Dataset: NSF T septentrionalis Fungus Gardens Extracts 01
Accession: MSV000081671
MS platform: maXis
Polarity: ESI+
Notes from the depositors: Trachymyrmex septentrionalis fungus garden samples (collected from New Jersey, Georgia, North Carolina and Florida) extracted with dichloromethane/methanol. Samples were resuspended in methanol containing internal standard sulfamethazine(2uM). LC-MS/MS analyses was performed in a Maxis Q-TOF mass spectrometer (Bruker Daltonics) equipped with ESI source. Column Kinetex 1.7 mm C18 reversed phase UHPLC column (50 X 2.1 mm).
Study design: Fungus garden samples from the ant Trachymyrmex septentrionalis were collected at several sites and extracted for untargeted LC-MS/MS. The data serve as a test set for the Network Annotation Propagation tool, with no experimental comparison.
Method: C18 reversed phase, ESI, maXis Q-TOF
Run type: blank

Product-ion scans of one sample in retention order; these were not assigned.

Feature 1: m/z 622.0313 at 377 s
622.024:100 614.821:15 602.001:13 558.029:14 540.003:33 517.909:19 504.764:18 450.985:14 308.752:16 256.132:16

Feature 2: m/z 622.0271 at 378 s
622.030:100 539.994:15 528.889:11 454.183:14 441.330:10 426.845:10 378.167:13 356.964:14 311.145:13 261.129:14

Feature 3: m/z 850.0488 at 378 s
809.005:34 808.427:18 808.002:100 765.678:15 570.889:14 502.005:18 499.841:13 483.058:13 471.960:22 432.932:21

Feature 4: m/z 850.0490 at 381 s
809.014:27 807.992:100 748.348:13 662.808:13 650.101:16 644.250:14 418.968:16 319.393:13 287.156:14 255.025:14

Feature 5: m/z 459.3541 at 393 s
459.356:100 394.278:7 372.863:6 355.215:9 348.034:11 339.172:8 322.985:10 303.177:10 274.907:6 252.006:8

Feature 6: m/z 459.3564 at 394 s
459.351:100 432.219:14 421.178:8 370.718:10 340.080:12 317.196:9 300.871:14 278.897:9 205.009:9 177.129:9

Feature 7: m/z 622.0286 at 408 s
622.027:100 620.415:18 506.795:20 482.346:17 477.991:22 455.982:16 368.030:17 247.928:22 231.021:14 173.097:20

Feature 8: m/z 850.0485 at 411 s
809.003:17 808.001:100 764.947:10 714.927:15 712.881:10 638.963:13 490.250:12 457.089:14 393.877:15 201.126:12

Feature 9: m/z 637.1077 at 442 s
637.105:100 551.111:16 450.327:15 416.039:19 412.751:17 402.787:15 296.001:19 229.069:17 184.072:34 181.111:13

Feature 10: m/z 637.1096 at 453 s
637.112:100 622.119:5 571.014:5 506.908:4 480.164:4 478.005:4 435.019:5 409.224:4 361.018:4 268.987:4

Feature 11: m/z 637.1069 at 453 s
637.105:100 620.097:15 536.247:7 469.248:9 431.323:7 418.034:9 417.274:7 321.952:8 226.066:8 166.087:9

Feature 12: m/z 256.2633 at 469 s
256.260:100 200.197:10 185.172:12

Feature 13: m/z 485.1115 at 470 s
485.111:100 302.057:14 301.058:35 300.064:19 299.058:22 282.052:11 227.040:24 226.043:11 225.058:28 223.064:15

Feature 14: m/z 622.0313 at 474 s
622.027:100 549.977:11 466.351:10 460.978:22 412.361:13 399.233:13 380.174:15 365.161:15 337.099:13 292.924:15

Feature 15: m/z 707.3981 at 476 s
707.402:100 663.035:8 449.200:8 395.190:10 376.326:12 375.828:7 360.027:12 342.011:9 341.125:7 256.830:7

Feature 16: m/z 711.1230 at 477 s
711.126:100 709.398:25 708.397:15 707.391:33 494.815:15 408.866:14 371.235:19 331.153:14 245.229:14 231.187:16

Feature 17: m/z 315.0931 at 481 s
299.061:66 284.029:45 283.029:100 268.990:23 267.995:29 266.997:71 265.019:36 248.990:28 227.021:25 225.043:45

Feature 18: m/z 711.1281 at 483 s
711.128:100 419.035:6 418.037:6 359.028:10 357.060:10 343.119:6 299.061:5 281.056:6 226.043:8 225.047:6

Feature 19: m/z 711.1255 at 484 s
711.126:100 693.114:5 611.478:5 415.059:4 405.973:6 355.070:4 343.020:4 340.314:4 263.112:6 223.075:5

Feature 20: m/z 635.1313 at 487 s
635.124:100 360.030:8 358.075:13 357.059:14 356.067:13 299.055:9 285.003:8 224.065:8 223.068:15 205.072:8

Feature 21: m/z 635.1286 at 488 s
635.129:100 362.028:6 360.033:7 358.067:11 357.072:14 355.064:6 348.979:6 301.048:6 299.065:7 283.259:9

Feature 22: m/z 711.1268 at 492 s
711.126:100 449.197:4 435.144:5 417.031:4 361.031:5 359.028:5 356.075:8 343.243:5 300.060:6 227.067:5

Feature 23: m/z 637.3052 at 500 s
635.140:27 583.241:18 582.255:19 581.241:100 526.195:21 525.172:22 393.081:20 337.025:19 309.276:15 283.266:25

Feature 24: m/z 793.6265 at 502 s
755.415:13 362.298:19 356.810:19 349.885:13 279.261:13 266.169:34 250.178:100 221.174:13 206.145:19 194.113:12

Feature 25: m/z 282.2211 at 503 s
282.219:100 268.827:6 239.113:10 212.139:14 211.138:15 210.126:6 207.142:5 198.955:6 180.082:5

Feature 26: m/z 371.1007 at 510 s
303.019:7 301.055:18 299.063:23 286.017:7 285.009:100 283.028:13 281.053:15 269.977:15 268.977:47 266.998:34

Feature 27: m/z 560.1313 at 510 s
560.132:100 359.063:9 301.061:14 300.066:9 288.008:9 287.010:14 286.011:9 227.036:10 225.047:8 224.062:13

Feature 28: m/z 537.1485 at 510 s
356.070:34 355.070:100 303.023:20 300.060:23 299.060:64 285.009:83 281.051:21 266.996:23 225.044:52 223.062:37

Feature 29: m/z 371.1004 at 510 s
303.017:24 299.062:46 286.011:27 285.009:100 283.033:11 281.053:16 269.980:13 268.978:46 267.995:10 266.998:48

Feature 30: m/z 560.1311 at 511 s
560.132:100 358.066:8 357.067:9 302.060:9 301.059:9 300.058:10 287.006:11 227.045:9 226.054:8 225.055:8

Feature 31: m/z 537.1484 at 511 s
357.070:19 356.070:27 355.070:100 299.062:64 286.010:20 285.009:83 281.050:21 266.998:34 225.043:50 223.065:45

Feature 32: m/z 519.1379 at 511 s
344.977:24 301.064:14 300.063:25 299.060:100 283.034:18 282.053:15 281.053:53 239.091:15 227.019:16 221.087:13

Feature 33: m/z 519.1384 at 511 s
359.025:17 344.976:23 326.958:15 301.062:12 299.062:100 283.044:14 283.027:14 281.050:39 265.027:11 239.099:13

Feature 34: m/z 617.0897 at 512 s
614.432:8 561.134:32 560.137:45 559.179:7 559.129:100 476.989:7 371.055:7 360.339:10 337.107:7 307.187:9

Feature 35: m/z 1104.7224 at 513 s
902.718:8 875.693:6 684.644:8 683.643:24 682.638:100 681.653:6 680.645:14 667.623:5 636.634:5 306.254:6

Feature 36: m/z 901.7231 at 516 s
901.731:100 622.491:14 621.484:21 603.541:40 601.504:23 600.514:21 599.502:20 386.162:11 355.074:16 299.867:12

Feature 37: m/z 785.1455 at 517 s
785.148:100 783.179:8 782.491:11 740.536:8 416.045:9 361.025:11 360.034:12 359.048:8 358.080:9 184.068:12

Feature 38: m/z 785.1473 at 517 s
785.141:100 686.378:9 507.107:8 417.038:11 415.035:11 355.069:11 301.066:9 225.045:10 222.012:9 184.073:35

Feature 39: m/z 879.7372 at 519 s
879.737:100 603.523:20 599.507:24 577.518:23 515.407:24 451.304:18 439.349:23 398.351:19 373.347:24 287.923:26

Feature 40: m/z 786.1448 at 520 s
786.135:100 604.830:14 575.486:14 559.133:14 491.047:15 468.974:17 424.326:14 381.129:17 233.226:15 184.077:53

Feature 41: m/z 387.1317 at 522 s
371.333:6 300.061:7 299.060:100 296.346:6 285.022:10 283.033:17 281.051:42 265.023:21 225.036:5 212.083:6

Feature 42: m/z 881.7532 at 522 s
881.763:100 879.745:31 603.535:37 600.514:16 599.504:23 577.521:15 457.446:14 455.901:15 314.779:15 311.239:15

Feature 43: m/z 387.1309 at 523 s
301.059:5 300.062:28 299.062:100 284.044:6 283.031:11 281.051:26 268.982:6 265.017:12 226.038:7 225.042:13

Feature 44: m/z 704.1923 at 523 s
429.086:23 359.030:30 357.066:18 356.073:40 355.069:100 299.062:71 285.013:27 281.050:18 225.043:22 223.062:43

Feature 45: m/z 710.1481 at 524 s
710.145:100 432.087:11 359.062:11 357.065:36 355.069:10 303.066:8 301.059:14 252.166:8 227.040:8 225.042:10

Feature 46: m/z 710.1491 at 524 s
710.150:100 357.066:23 355.080:12 326.137:6 302.057:6 300.060:6 299.065:9 269.170:7 243.146:10 225.034:7

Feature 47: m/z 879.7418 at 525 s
879.746:100 781.642:28 603.537:46 601.507:22 599.500:53 578.508:22 577.513:35 505.117:23 264.235:24 207.138:26

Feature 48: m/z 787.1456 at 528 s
787.149:59 785.138:100 716.972:16 360.058:17 359.025:23 355.072:28 335.101:18 299.060:20 281.056:17 184.073:83

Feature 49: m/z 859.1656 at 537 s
859.165:100 701.031:8 565.083:10 490.048:9 418.991:8 386.727:8 359.027:18 344.968:8 299.064:11 225.047:11

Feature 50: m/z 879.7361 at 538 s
879.749:100 616.480:22 604.540:44 603.534:67 600.504:24 578.520:44 577.513:90 417.319:27 303.271:32 279.231:25

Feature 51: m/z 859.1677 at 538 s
859.164:100 738.965:14 431.069:14 356.061:11 355.072:14 299.080:21 283.015:17 262.080:13 224.070:15 219.193:13

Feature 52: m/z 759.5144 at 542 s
759.523:19 575.508:100 566.512:26 565.517:62 486.335:16 437.158:18 195.003:25 185.077:19 184.095:22 184.072:21

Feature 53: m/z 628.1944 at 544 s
359.029:50 357.067:35 356.070:60 355.069:100 341.017:23 299.063:78 285.008:60 266.998:28 225.041:64 223.060:50

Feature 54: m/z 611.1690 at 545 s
371.102:15 359.028:25 357.069:20 356.071:34 355.068:100 299.060:24 285.010:62 267.000:14 225.043:29 223.063:23

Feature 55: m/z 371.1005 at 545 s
303.022:19 301.059:7 299.065:42 287.009:20 286.017:10 285.009:100 281.049:19 268.977:37 268.003:9 266.998:61

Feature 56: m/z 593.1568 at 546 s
400.981:40 357.066:35 356.074:39 355.067:73 299.063:52 286.012:48 285.008:100 281.049:45 267.001:24 239.096:30

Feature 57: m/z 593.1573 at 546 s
418.997:39 400.977:49 356.070:70 355.070:100 299.066:93 286.005:27 285.008:78 267.999:23 266.999:27 239.090:64

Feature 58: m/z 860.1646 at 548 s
860.165:100 603.541:13 577.520:8 432.086:6 429.091:7 417.031:7 416.042:6 359.022:8 356.103:6 356.075:8

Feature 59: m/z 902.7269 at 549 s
902.728:100 668.969:8 622.485:17 621.486:21 605.550:7 604.538:16 603.528:32 601.511:12 563.514:7 231.103:8

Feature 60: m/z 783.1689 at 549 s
783.167:100 440.304:12 359.064:16 358.074:13 356.065:11 355.067:12 285.006:23 224.070:12 205.107:14 184.076:57

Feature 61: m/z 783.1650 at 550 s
783.170:100 781.494:17 430.091:13 359.021:13 357.072:13 356.072:25 229.027:13 225.042:16 216.981:15 184.072:54

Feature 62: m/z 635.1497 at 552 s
635.148:39 633.146:100 617.014:12 424.246:16 374.106:11 296.006:11 283.254:11 268.994:13 228.040:11 184.891:12

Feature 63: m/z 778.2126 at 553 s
430.092:15 429.088:27 373.080:13 359.025:37 356.067:26 355.068:100 341.016:13 299.061:52 225.042:18 223.061:36

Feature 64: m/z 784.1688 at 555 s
784.163:100 432.082:11 360.020:9 359.032:11 356.074:12 301.061:15 300.065:10 299.061:13 225.047:10 184.074:45

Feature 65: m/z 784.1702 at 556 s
784.163:100 443.054:19 357.071:19 356.072:25 343.047:14 300.060:19 293.298:17 225.039:22 207.997:19 184.071:48

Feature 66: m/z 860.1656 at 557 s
860.169:100 577.521:4 417.034:4 416.058:4 361.030:10 360.026:6 359.027:8 356.074:4 299.060:8 225.044:4

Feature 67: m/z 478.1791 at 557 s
355.071:21 300.058:33 299.060:100 285.009:46 283.029:16 281.050:38 266.995:15 239.096:24 225.042:52 223.064:39

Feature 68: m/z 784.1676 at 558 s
784.164:100 431.077:10 359.062:7 358.063:8 357.064:21 356.076:13 355.072:14 287.006:7 225.052:7 184.074:19

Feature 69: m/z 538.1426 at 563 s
419.995:16 400.979:16 359.045:17 300.062:29 299.059:71 282.280:66 281.049:24 226.042:31 225.043:100 223.064:45

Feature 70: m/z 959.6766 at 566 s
903.727:24 902.790:15 902.726:71 901.731:100 889.703:14 768.018:16 700.476:13 621.488:42 579.532:12 205.916:15

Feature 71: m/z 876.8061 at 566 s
604.545:49 603.542:43 601.513:28 599.501:76 597.507:28 578.519:82 577.521:100 514.247:32 297.913:27 266.253:32

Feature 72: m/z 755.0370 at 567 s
723.538:18 567.525:26 566.532:20 565.523:100 524.469:20 487.244:18 289.187:17 233.174:45 204.155:19 190.136:20

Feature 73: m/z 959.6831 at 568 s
903.739:35 902.728:48 901.727:100 708.307:13 382.766:13 337.229:11 307.953:11 305.977:11 293.982:12 255.077:13

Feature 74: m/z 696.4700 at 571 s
696.463:33 694.112:89 693.453:28 693.115:100 598.495:25 575.499:25 515.316:26 253.189:24 203.128:30 200.120:21

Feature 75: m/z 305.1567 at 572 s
305.156:100 263.145:16 241.200:10

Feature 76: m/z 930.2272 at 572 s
930.223:100 430.086:19 429.089:24 415.031:30 359.068:34 359.030:35 357.066:63 356.073:56 355.069:50 299.061:46

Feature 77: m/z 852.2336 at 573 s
808.005:21 429.096:24 359.026:17 357.068:18 356.075:19 355.070:100 341.013:19 299.060:43 297.081:16 223.063:24

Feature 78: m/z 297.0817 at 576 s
286.017:10 284.041:21 283.029:100 282.058:20 281.052:46 268.016:17 267.995:12 266.998:31 265.021:42 248.991:16

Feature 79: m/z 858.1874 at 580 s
858.181:100 431.087:15 429.091:15 357.070:20 356.068:16 355.066:20 301.064:23 300.063:12 299.059:12 223.061:16

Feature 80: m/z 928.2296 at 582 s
429.089:37 416.045:26 415.035:86 371.101:38 360.026:30 359.030:100 357.051:78 355.069:99 299.060:27 223.064:33

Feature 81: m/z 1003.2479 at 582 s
565.065:23 563.068:33 491.053:30 489.050:32 475.003:23 429.088:27 415.031:44 356.069:25 355.071:100 299.063:40

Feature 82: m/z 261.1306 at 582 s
261.132:100 242.132:11 223.084:12 216.111:15 206.187:8 192.101:5 189.095:17 184.099:18 183.093:9 176.855:26

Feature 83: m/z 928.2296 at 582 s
416.041:39 415.035:92 361.026:31 360.029:58 359.029:78 357.055:68 356.070:41 355.070:100 299.062:40 285.012:29

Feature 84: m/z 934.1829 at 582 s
934.185:100 417.035:15 415.040:14 362.027:10 360.029:9 359.032:15 358.077:9 357.056:13 355.074:18 299.062:10

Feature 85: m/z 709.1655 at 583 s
709.167:43 707.167:100 469.253:12 413.269:14 376.112:11 359.020:11 358.064:9 294.273:10 226.067:9 185.128:10

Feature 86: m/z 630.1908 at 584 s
373.077:28 371.111:31 357.058:26 356.077:40 355.074:97 303.015:21 299.060:100 285.007:39 269.010:21 223.064:56

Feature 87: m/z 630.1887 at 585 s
373.079:30 359.024:34 357.080:31 355.066:100 300.059:21 299.066:25 285.010:39 266.998:33 225.043:21 223.073:34

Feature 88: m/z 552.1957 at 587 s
550.629:24 356.076:31 355.069:61 299.061:100 285.009:85 281.049:24 267.002:31 239.092:25 225.042:94 223.062:59

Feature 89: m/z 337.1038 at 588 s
324.989:29 321.312:84 318.284:38 298.033:43 279.259:40 271.191:22 257.272:49 256.259:100 253.135:38 230.870:29

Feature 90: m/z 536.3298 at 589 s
366.172:25 365.167:64 310.109:18 309.102:100 303.077:18 285.010:30 283.281:24 282.278:79 281.291:19 253.041:99

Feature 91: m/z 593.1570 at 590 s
400.982:24 355.069:43 300.066:33 299.064:100 286.010:32 285.010:95 267.005:24 239.094:67 225.042:21 221.082:24

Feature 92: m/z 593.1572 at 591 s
418.999:37 356.077:23 355.069:70 299.063:100 286.013:39 285.008:83 281.051:25 268.981:24 266.999:28 239.094:45

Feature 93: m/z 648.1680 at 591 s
648.167:80 358.067:60 357.072:100 356.071:36 355.069:33 301.059:57 299.062:39 239.077:62 238.080:58 237.077:37

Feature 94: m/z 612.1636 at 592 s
357.065:19 356.069:25 355.070:72 300.063:26 299.060:100 285.009:19 281.051:23 239.096:12 225.040:48 223.063:65

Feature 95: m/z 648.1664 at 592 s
648.171:100 362.021:40 358.066:43 357.068:96 356.069:42 355.069:67 288.010:50 287.005:63 239.082:48 237.082:61

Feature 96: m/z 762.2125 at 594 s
429.098:22 418.991:57 415.037:51 400.978:26 355.069:100 299.059:80 285.009:32 281.047:32 225.043:31 223.062:73

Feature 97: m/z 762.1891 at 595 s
575.507:33 418.990:34 415.030:34 359.028:60 357.075:21 356.069:63 355.073:100 299.056:45 223.059:23 184.080:32

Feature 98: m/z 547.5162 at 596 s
530.492:5 513.469:5 476.507:5 407.246:5 305.137:7 283.142:9 211.192:12 210.188:100 192.170:7 175.146:9

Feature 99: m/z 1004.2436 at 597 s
489.053:34 418.995:43 416.033:48 415.036:100 372.099:22 359.031:43 358.049:33 357.061:22 355.070:32 299.061:42

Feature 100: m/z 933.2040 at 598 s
933.196:73 931.693:18 931.199:100 433.084:17 358.064:24 357.068:16 356.089:14 301.055:25 225.052:23 223.060:16

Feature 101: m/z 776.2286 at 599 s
429.085:18 359.028:47 357.069:27 356.073:30 355.070:100 341.015:17 299.061:46 285.010:21 281.049:14 223.063:28

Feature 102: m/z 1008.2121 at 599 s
1008.220:100 489.055:47 418.033:31 417.033:62 416.036:31 415.038:32 360.028:37 359.037:49 357.057:52 299.063:34

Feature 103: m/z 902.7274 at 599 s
902.721:100 896.649:21 798.934:18 741.576:20 646.308:18 621.458:24 603.532:51 601.510:50 600.502:26 599.507:24

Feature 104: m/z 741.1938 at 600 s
415.037:21 360.030:15 359.028:49 344.976:18 341.017:20 300.061:27 299.061:100 281.051:20 239.096:20 225.041:15

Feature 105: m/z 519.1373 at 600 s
345.975:17 344.979:24 341.015:25 327.966:16 301.053:17 300.059:19 299.061:100 285.028:16 281.050:52 239.091:24

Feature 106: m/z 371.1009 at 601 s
303.017:13 299.061:38 287.007:11 285.008:100 281.051:23 269.978:10 268.980:36 267.998:14 266.997:34 226.036:11

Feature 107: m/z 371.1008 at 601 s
303.021:20 301.059:20 299.063:66 286.005:25 285.007:100 283.030:22 281.052:25 269.978:21 268.984:33 266.998:48

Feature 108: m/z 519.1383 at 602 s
359.024:9 346.972:10 344.971:14 326.960:10 301.058:21 300.068:16 299.060:100 283.036:12 281.049:44 225.043:13

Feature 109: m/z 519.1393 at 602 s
416.030:15 359.027:14 346.992:16 345.972:15 344.975:45 326.964:17 300.059:30 299.058:100 281.054:28 225.043:34

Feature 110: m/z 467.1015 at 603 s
467.098:100 431.077:11 362.027:14 361.026:35 360.029:10 345.008:11 344.015:12 343.016:34 342.018:14 327.984:11

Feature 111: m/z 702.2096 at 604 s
429.092:22 359.026:46 357.093:28 357.074:31 356.074:46 355.068:100 342.023:27 337.891:20 300.070:33 299.070:72

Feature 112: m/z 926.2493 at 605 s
923.007:20 922.013:54 430.086:22 429.089:56 359.028:29 357.065:24 356.071:39 355.070:100 299.061:58 223.064:52

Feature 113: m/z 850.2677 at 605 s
808.010:28 429.089:33 371.100:30 360.034:28 359.023:48 357.070:24 356.066:61 355.072:100 299.061:58 285.009:30

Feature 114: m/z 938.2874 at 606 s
935.198:18 429.086:52 371.098:47 361.031:16 359.024:42 356.071:40 355.068:100 341.015:17 299.059:63 237.079:64

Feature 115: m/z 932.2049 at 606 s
932.202:100 431.086:44 358.067:24 357.067:66 356.069:20 355.071:55 301.056:26 300.062:23 299.062:37 223.065:20

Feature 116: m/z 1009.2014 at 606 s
1009.201:75 1007.204:100 490.057:20 417.036:16 361.035:24 357.050:30 356.075:16 355.064:33 225.044:17 223.067:24

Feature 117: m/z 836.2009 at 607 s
476.999:34 474.999:78 418.992:67 415.039:77 400.977:30 371.102:34 359.029:35 355.073:100 299.061:57 223.063:30

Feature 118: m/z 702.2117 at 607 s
359.043:22 359.017:23 357.068:30 356.071:33 355.067:100 299.059:36 285.010:36 268.987:22 245.135:21 226.046:24
